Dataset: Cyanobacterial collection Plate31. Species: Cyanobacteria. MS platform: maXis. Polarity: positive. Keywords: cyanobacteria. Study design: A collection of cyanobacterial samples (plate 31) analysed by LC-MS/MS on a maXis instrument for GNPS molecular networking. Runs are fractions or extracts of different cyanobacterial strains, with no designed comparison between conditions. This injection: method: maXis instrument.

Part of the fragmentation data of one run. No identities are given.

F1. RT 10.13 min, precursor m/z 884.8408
DOMINANT (25-100%)	494.5634 495.5670
INTERMEDIATE (5-25%)	413.2739 495.2888 496.5768 882.5477 169.1032 496.2900 882.6215 409.2197
MINOR (0-5%)	226.9467 296.1127 473.0844 515.0568 609.2795 564.2694 457.3310 752.7974 322.3625 762.8400 809.2256 276.2314 579.1879

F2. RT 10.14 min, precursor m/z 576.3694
DOMINANT (25-100%)	576.3682 361.2346 387.2500
INTERMEDIATE (5-25%)	388.2586 362.2368 217.1407 216.1441 573.3893 211.1008 574.3821
MINOR (0-5%)	135.0029 275.1348 210.0919 507.1387 265.7578 499.3657 363.2471 254.1111 271.2367 312.9351 469.2877 438.8214 485.8098 495.3126 574.7599 502.4347 573.4764 173.1362 271.9944 350.8450 550.3679 332.9506 414.2643 464.2596 516.3642 231.1035

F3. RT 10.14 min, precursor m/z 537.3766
DOMINANT (25-100%)	537.3740
INTERMEDIATE (5-25%)	319.9128 197.0740 285.2997 480.0453 328.2860 469.3007 499.4102 138.0609 495.3272 299.9441 453.7932
MINOR (0-5%)	130.1608 196.8673 260.0784 272.1389 313.0547 473.5224 528.0062 181.9477 473.2929 492.5754 329.2603 340.3524 180.1402 284.2780 437.3634 535.3165 103.0907 155.1338 459.5219 472.1333 495.2954 64.9669 318.1638 336.9171

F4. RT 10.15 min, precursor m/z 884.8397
DOMINANT (25-100%)	494.5627 495.5668
INTERMEDIATE (5-25%)	496.5681 413.2644 226.9488 881.6057 591.2808 494.7865 252.8879 184.0774 541.2129 549.2852 187.1169 493.5521 495.3678 496.3549 497.5760 565.3534 881.5422 301.1275 310.8262 495.2948 497.3619 723.5144 521.3141 883.1516 158.9612 607.2238 494.3370 529.3196 609.2695 882.5484 395.2030
MINOR (0-5%)	259.9052 461.9612 709.1379

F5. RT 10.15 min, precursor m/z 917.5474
DOMINANT (25-100%)	259.1693
INTERMEDIATE (5-25%)	260.1708 613.2966 491.2410 244.1410 438.7797 523.6433 785.4563 913.5430 625.2115 185.2079 453.9458 519.2758 718.0909 913.6994 165.1362 220.9459 442.2007 503.3094 520.2631 592.2562 614.4594 651.2753 203.1054 226.9501 232.9771 276.1690 536.2224 722.9096 626.4065 691.5468 910.3096 329.2387 480.4291 494.5661 508.2583

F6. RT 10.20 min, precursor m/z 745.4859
DOMINANT (25-100%)	413.2663 743.5082
INTERMEDIATE (5-25%)	226.9461 311.1875 158.9695 305.1607 472.8986 189.0200 376.3122 741.4827 139.1410 301.2136 234.1236 360.3131 362.9472 399.2446 486.9418 507.3535 601.4988 442.8492 245.1806 301.1352 507.0218 327.1616 335.1000 411.3082 217.1430 534.5381 618.8080 182.0630 229.0716 308.1618 322.8668 517.2773 110.0695 229.0927

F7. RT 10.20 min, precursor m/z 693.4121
DOMINANT (25-100%)	360.3236
INTERMEDIATE (5-25%)	691.4902 689.4490 373.2376 691.4351 361.3261 689.5014 373.1953 189.1231 226.9529 159.1253 321.0991 187.1031 357.9973 623.3811 690.5312 321.0456 510.8471
MINOR (0-5%)	655.1762 357.8241 394.1942 414.2721 470.2579 337.1763 359.2071 200.9483 310.0790 332.2027 507.2862 608.3911 678.4460 118.1297 177.1554 416.1579 481.1924 549.3873

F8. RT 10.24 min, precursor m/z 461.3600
DOMINANT (25-100%)	461.3607
INTERMEDIATE (5-25%)	360.3260 458.3301 459.3870 122.0627 393.2073 327.2194 338.1931 413.2400 167.9847 304.8063 423.1584 184.8885 215.0892 126.9677 362.3377 242.0897
MINOR (0-5%)	235.0487 459.2905 151.1122 458.2890 443.3396 359.0753 361.3198 393.2998 459.3370 226.9615 445.3723

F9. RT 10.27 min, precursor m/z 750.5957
DOMINANT (25-100%)	413.2667 414.2680
INTERMEDIATE (5-25%)	301.1386 226.9520 549.4108 747.4313 227.9675 367.1911 649.3463 361.2305 290.1499 170.9998 415.2607 488.4142 494.3510 161.1325 230.0487 565.5187 339.8457 245.1495 224.1165 295.1685 349.2027 414.1547 747.4736 680.4019 609.7567 258.1880 360.3174 709.0367 719.4725 107.0482 231.1397 302.2127 409.3570 748.5353

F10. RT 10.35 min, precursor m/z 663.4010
DOMINANT (25-100%)	663.4003 603.3776
INTERMEDIATE (5-25%)	604.3868 177.0864 511.3227 571.3346 605.3895 369.2131 273.1408 235.1445
MINOR (0-5%)	661.4639 370.1981 262.1554 338.1961 512.3195 383.2542 134.0838 337.1767 572.3395 245.1241 106.0742 121.1007 158.9650 238.1357 247.0755 191.0958 620.4092 180.1424 325.1721 405.2153 183.1197 226.9519 296.1810 97.0644 206.1098 340.2072

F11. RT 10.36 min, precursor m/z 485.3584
DOMINANT (25-100%)	485.3594
INTERMEDIATE (5-25%)	482.5641 483.2366 148.9350 459.0816 175.0739 415.2646 208.0588 469.2220 223.1667 165.0796 377.4514 483.3436 226.9436 483.3946 132.9913 439.3291

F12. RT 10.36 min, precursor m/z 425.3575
DOMINANT (25-100%)	425.3593
INTERMEDIATE (5-25%)	187.0048 196.1247 357.1425 197.7810 258.1780 267.2097 282.2876 377.2156
MINOR (0-5%)	331.0967 423.3582 333.7129 367.2197 423.2763 119.0854 386.1702 211.1086 339.2694 211.1490 354.3084 422.2819 81.9017 109.1047 361.3258 386.0607 197.8034 353.2453 142.0244 147.1189 355.0581 341.2224 423.2187 175.1213 231.0970 343.1927 360.3333

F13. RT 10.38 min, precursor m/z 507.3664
DOMINANT (25-100%)	507.3629
INTERMEDIATE (5-25%)	74.0808 145.0357 226.9464 410.3296 288.1492 371.1548 329.3966 189.1281 502.8393 158.0522 504.8004 270.3124 373.2214 499.3509 429.3660 379.9182 216.1319 221.1820 251.1242 371.8884 390.8577 505.3957 437.1902 467.3224 504.3228 231.0393 237.1077 439.1495 463.3383 463.3726
MINOR (0-5%)	505.2900

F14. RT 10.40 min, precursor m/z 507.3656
DOMINANT (25-100%)	507.3619
INTERMEDIATE (5-25%)	505.3792 504.5280
MINOR (0-5%)	145.0958 223.1519 371.1982 157.0456 270.3159 131.0886 226.9494 301.2173 415.4025 504.3153 371.1627 411.3278 122.0949 403.0548 469.3617 489.5225 414.3080 174.0011 464.3738 285.2936 260.1100 398.4770 399.2361 437.8954 205.0996 331.1729 504.4923 278.1897 492.5308 505.8208 357.2478 257.2579 409.1309

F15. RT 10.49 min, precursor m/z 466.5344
DOMINANT (25-100%)	466.5336
MINOR (0-5%)	214.2561 243.2824 464.3548 242.2792 419.1272 260.0142 302.2889 129.9838 154.9628 397.4216 427.3035 214.9083 294.9327 328.7224 244.2902 268.1317 352.7898 400.0127 423.3549 454.4419 340.0917 221.8549 462.4575 348.9351 364.2378 141.0515 318.1389

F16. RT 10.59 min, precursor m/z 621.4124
DOMINANT (25-100%)	621.4104 369.2032
INTERMEDIATE (5-25%)	370.2133 311.2878 376.2273 619.4507 618.4203 363.2194 146.1190 347.2221 186.1380 218.0943 367.2254 157.0957 358.2384 498.8807 197.1297 235.1235 433.5008 330.2106 233.1198 455.2780 487.3460 97.0645 161.1328 329.2457 206.0930 226.9530 304.7472 137.0688 95.0826 211.2477 364.1996 618.4650 284.8109 368.3018

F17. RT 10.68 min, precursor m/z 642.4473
DOMINANT (25-100%)	642.4493
INTERMEDIATE (5-25%)	639.3953 640.4583 226.9613 228.0186 383.1871 369.1995 640.4224 157.0982 157.0484 365.1194 228.0415 446.0255 581.7634 327.2517 108.0886 358.1330 639.6052 171.0136 284.8015 533.3932 227.9525 326.2588 437.1634 360.2226 574.3036 107.0832 370.2055 603.3455 639.4761 368.7603 524.3218 169.1008 173.1361 203.0585 229.0295

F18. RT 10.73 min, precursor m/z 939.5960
DOMINANT (25-100%)	939.5899
INTERMEDIATE (5-25%)	226.9534 514.2207 294.9451 93.9716 313.1207 158.9576 304.2359 325.1660 131.0885 653.4692 867.2578 635.6585 226.9794 269.1128 343.0665 377.2153 619.5593 407.2969 328.6529 357.1948 385.8805 485.3565
MINOR (0-5%)	575.4617 184.8878 200.9450 298.8446 803.7382 807.7982 853.3646 276.7406 471.3235 557.2103 934.7214 937.5187 937.5779

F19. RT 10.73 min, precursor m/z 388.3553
DOMINANT (25-100%)	388.3538
INTERMEDIATE (5-25%)	386.2467 177.1285 368.3352 385.3568 150.0469 184.8884 385.3177 244.8373 263.9661 252.8809 348.2653

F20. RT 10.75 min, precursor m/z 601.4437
DOMINANT (25-100%)	601.4438
INTERMEDIATE (5-25%)	598.4047 599.4693 599.4160 347.2282 226.9530 297.1862 345.2107 598.8908 491.1499 580.7418 124.0470 243.9390 369.2461 599.9045 300.1303 158.9682 378.8767 80.9608 168.0828 220.8188 487.3728 363.9190 224.0065 323.1999 523.3931 288.1197 488.7666
MINOR (0-5%)	233.1625 584.4504 128.9580 503.4921 376.2547 459.0828 153.0842 233.1929

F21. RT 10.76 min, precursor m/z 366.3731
DOMINANT (25-100%)	366.3717
INTERMEDIATE (5-25%)	130.1570 284.2972 355.9709 356.6659 184.1909 198.1858
MINOR (0-5%)	110.0800 184.8858 235.2764 114.9906 212.1891 228.9556 226.9682 263.7601 301.2110 280.0457 285.2902 226.2222 132.0844 229.9221 303.1791 203.8138 338.3764 107.0792 282.2749 144.1387 309.2213 119.8431 346.1452

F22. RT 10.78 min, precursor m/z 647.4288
DOMINANT (25-100%)	647.4296 369.2040
INTERMEDIATE (5-25%)	370.2105 374.2114 347.2210 362.9319 645.4888 305.2021 348.2266 349.2407 430.9241 315.1942 161.1384 249.8646 324.0692 366.2493 298.1642 242.9212 267.1220 226.1200 316.1925 349.0127 401.1513 478.3585 347.2674 498.0537 147.1142 248.7396 335.2200 344.1848 645.8964 103.8964 180.0811 317.2126 173.0888 375.2176

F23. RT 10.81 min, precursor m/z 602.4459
DOMINANT (25-100%)	602.4443 599.4213 347.2226 370.2049 600.5222 502.4949 600.4680 369.1981 371.2080
INTERMEDIATE (5-25%)	179.0702 148.1224 533.1854 473.9762 175.8595 313.2795 274.1842 301.1337 349.2245 323.2384 348.2117 540.8599 598.3879 122.0553 174.1403 598.8901 315.1917 400.2149 117.0763 134.0792 362.9281 549.0834 167.0673 158.9594 351.2693 223.1251 342.1826

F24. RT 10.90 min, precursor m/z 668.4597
DOMINANT (25-100%)	668.4630
INTERMEDIATE (5-25%)	430.9174 369.2068 666.4225 366.2329 226.9478 535.2764 353.1898 410.1884 346.7910 410.2474 191.1126 311.2915 362.9105 226.9799 366.2650 283.2519 301.2171 400.9127 414.2167 169.0516 497.2684 299.2067 400.1877 211.8585 385.1976 131.0797 189.0930 411.1780 477.2931 158.9597 376.1694 263.1364 428.4189 469.3176 202.0445

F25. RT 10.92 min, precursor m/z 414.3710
DOMINANT (25-100%)	414.3690
INTERMEDIATE (5-25%)	371.1605 244.0736
MINOR (0-5%)	303.1399 347.2594 189.0925 205.1193 149.0466 131.0224 411.2385 199.9897 345.0081 265.7636 323.3131 373.1763

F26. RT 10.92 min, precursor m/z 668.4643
DOMINANT (25-100%)	668.4646
INTERMEDIATE (5-25%)	362.9216 410.1865 665.5745 666.5683 366.2206 665.4635 666.4026 666.5257 430.9052 665.4224 209.1350 160.9704 226.9517 361.2422 607.7810 626.5937 137.0402 385.1848 182.0948
MINOR (0-5%)	263.1227 629.3866 103.9145 367.2168 632.6212 666.4605 121.0152 184.8871 294.9362 425.9616 500.3235 602.4642 416.2055 529.7574 340.3513 342.1933

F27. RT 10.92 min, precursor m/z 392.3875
DOMINANT (25-100%)	392.3877
INTERMEDIATE (5-25%)	130.1596 307.1483 224.2589 158.9631 308.2411 311.3306 184.1691 262.1551 57.9105 268.2906 167.0337 282.2973 114.1211 189.0843 131.1568 315.1807 389.3402 174.9341 311.2990 161.0336 191.7702 327.0960 226.2184 127.1468 198.1869 212.1825

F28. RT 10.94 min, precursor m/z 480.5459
DOMINANT (25-100%)	480.5490
INTERMEDIATE (5-25%)	256.2654 228.2324 352.8337 151.0188 312.3365
MINOR (0-5%)	378.9374 442.3070 318.6849 389.1676 409.9361 473.6553 95.0979 288.8861 107.9642 443.2924 478.8586 152.1239 256.3073 229.2346 338.2764 366.1384 388.9831 477.3785 216.2314 269.0214 257.2606 282.3141 361.7758 465.7018 413.2632 463.3940 477.3203

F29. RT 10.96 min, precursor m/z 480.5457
DOMINANT (25-100%)	480.5456
INTERMEDIATE (5-25%)	256.2597 228.2637 254.2845 242.2738 257.2581
MINOR (0-5%)	333.8914 477.7712 463.3648 248.0527 323.9045 209.1470 329.7802 369.0849 228.2334 107.9664 477.4059 466.4674 326.3519 327.8386 422.3968 215.2525 401.6819 475.0345 343.2183 437.3670 270.3141 478.3407

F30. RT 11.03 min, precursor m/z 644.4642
DOMINANT (25-100%)	644.4664
INTERMEDIATE (5-25%)	369.2028 371.1630 121.0072 517.3157 288.2119 522.5300 641.4732 235.2130 341.6915 518.3619 463.3885 559.0508 105.0748 305.1690 386.1763 371.1198 642.4303 227.0049 342.2177 359.4086 592.3018 182.8919 442.8679 385.2209 573.1810 193.1161 243.0702 368.8535 370.1887 447.3607 495.3639 580.4128 164.9271 191.1409 226.9507

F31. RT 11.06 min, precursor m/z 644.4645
DOMINANT (25-100%)	644.4650
INTERMEDIATE (5-25%)	642.4407 557.3815 642.4835 576.3712
MINOR (0-5%)	142.0579 230.1123 352.9022 389.1989 485.7134 641.4997 361.1943 425.4052 625.5771 360.2266 424.2238 595.5059 641.4409 517.3729 236.1074 304.3307 479.9539 341.2049 360.3211 245.1372 347.2084 367.2577 413.2807 441.3265 568.3435 575.4160 599.7339 619.3484 385.2202 606.0671 301.2208

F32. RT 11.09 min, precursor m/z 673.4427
DOMINANT (25-100%)	673.4438 369.2041 370.2043
INTERMEDIATE (5-25%)	297.2043 671.4984 158.9636 671.4479 642.4617 616.4119 662.4501 523.3602 324.2054 93.0768 256.1133 373.1835 671.6097 262.1492 116.0536 123.1153 154.1906 368.3702 415.2037 97.0605 147.1118 162.1369 258.1367 287.8524 344.2846 370.1524 640.3599 197.0262 371.2061 447.3459 669.4167 670.9568 180.0838

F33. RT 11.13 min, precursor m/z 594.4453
DOMINANT (25-100%)	369.2012 594.4413
INTERMEDIATE (5-25%)	339.1907 553.3497 497.2806 592.8424 309.2372 322.9334 163.1186 592.4808 460.9329 376.1446 320.8553 252.8712 366.2421 235.0462 592.4278 185.8874 338.3526 341.1919 461.3560 93.8924 109.0981 226.9520 132.9887 498.2520 243.1891 461.0910 342.2148 372.8785 479.3760 496.5076 577.4915 187.1187 269.2201 362.2636

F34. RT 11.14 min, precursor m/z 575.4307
DOMINANT (25-100%)	347.2181 348.2263
INTERMEDIATE (5-25%)	161.1295 147.1185 315.1895 316.1976 573.5042 573.3843 573.4648 107.8937 221.2348 168.0812 255.1720 105.0699 175.0760 261.1631 211.1138 283.1654 162.1515 207.0984 233.1005 364.2361 212.7595 229.1671 189.0894 193.1007 266.0943 572.6187 125.0592 148.1317 430.9132 538.5928 155.0661 285.3047 376.2218 490.8783

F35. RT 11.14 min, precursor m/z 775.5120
DOMINANT (25-100%)	467.1053 775.5020
INTERMEDIATE (5-25%)	734.1170 736.1307 469.1075 468.1010 737.1210 735.1270 735.0911 773.3936 738.1149 739.1226 155.1380 771.4697 128.1472 226.9498 347.2292 396.2541 299.1400 554.3315 256.1570 758.9456 431.0410 471.1238 495.3419 773.5752 173.1118 289.1325 442.1859 453.1128 637.5353 662.8832 353.7607 470.1038 703.5593 235.1408

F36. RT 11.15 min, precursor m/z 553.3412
DOMINANT (25-100%)	497.2783 498.2806
INTERMEDIATE (5-25%)	441.2175 327.2365 499.2852 442.2175
MINOR (0-5%)	551.3460 550.6325

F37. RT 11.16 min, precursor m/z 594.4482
DOMINANT (25-100%)	497.2798 498.2782 594.4481
INTERMEDIATE (5-25%)	441.2149 369.2064 341.2046 499.2903 226.9498 591.3990 339.1919 252.8832 340.1905 554.3373 197.9856 592.4655 190.0602 295.2196 311.2961 320.8849 318.1883 537.4545 119.0855 220.1062 359.2899 126.8555 341.3514 574.5513 384.0264 590.4163 368.1831 554.3711 430.9187 553.3387 461.3492 587.4073 165.0746

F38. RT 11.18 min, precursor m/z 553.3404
DOMINANT (25-100%)	497.2799 498.2845
INTERMEDIATE (5-25%)	441.2163 550.6196 442.2124 499.2658 551.3219 550.4134 97.0962 513.3303 268.1781 246.1296 549.8090 553.3459 496.4980 499.2967 133.0838 308.2917 551.4166 302.2586 255.2551 325.2216 421.0496 298.1826 311.3113 386.1681 454.4797 497.0702 349.9182 277.9918 439.4188 548.5544 207.9550 328.2399 475.2965 196.1117

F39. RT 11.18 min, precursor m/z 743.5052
DOMINANT (25-100%)	743.5086
INTERMEDIATE (5-25%)	327.1951 587.4674 319.1523 193.1132 579.2955 669.8237
MINOR (0-5%)	498.4067 362.9446 389.2365 655.9172 217.0997 257.1027 610.8205 723.5269 135.1165 292.9680 301.2215 608.8865 723.4733 734.7479 474.2384 577.8354 631.3906 631.4340 199.0016 440.1534 468.5347 485.2583 569.4270 655.4753 640.5890 705.8998 739.8223 741.3922 173.0708

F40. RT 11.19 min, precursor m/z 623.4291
DOMINANT (25-100%)	369.2055 623.4347
INTERMEDIATE (5-25%)	370.2080 311.2912 620.3976 340.3590 273.3162 621.4037 581.4875 347.2332 341.3637 602.6924 616.4507 196.0643 421.9199 434.4723 286.1508 420.8904 597.9088 152.0412 423.3888
MINOR (0-5%)	321.2927 230.1671 191.1049 107.0856 349.2372 365.3677 620.0384 317.2139 620.9330 347.1798 592.3593 326.1950 583.4821 615.0826 284.8192
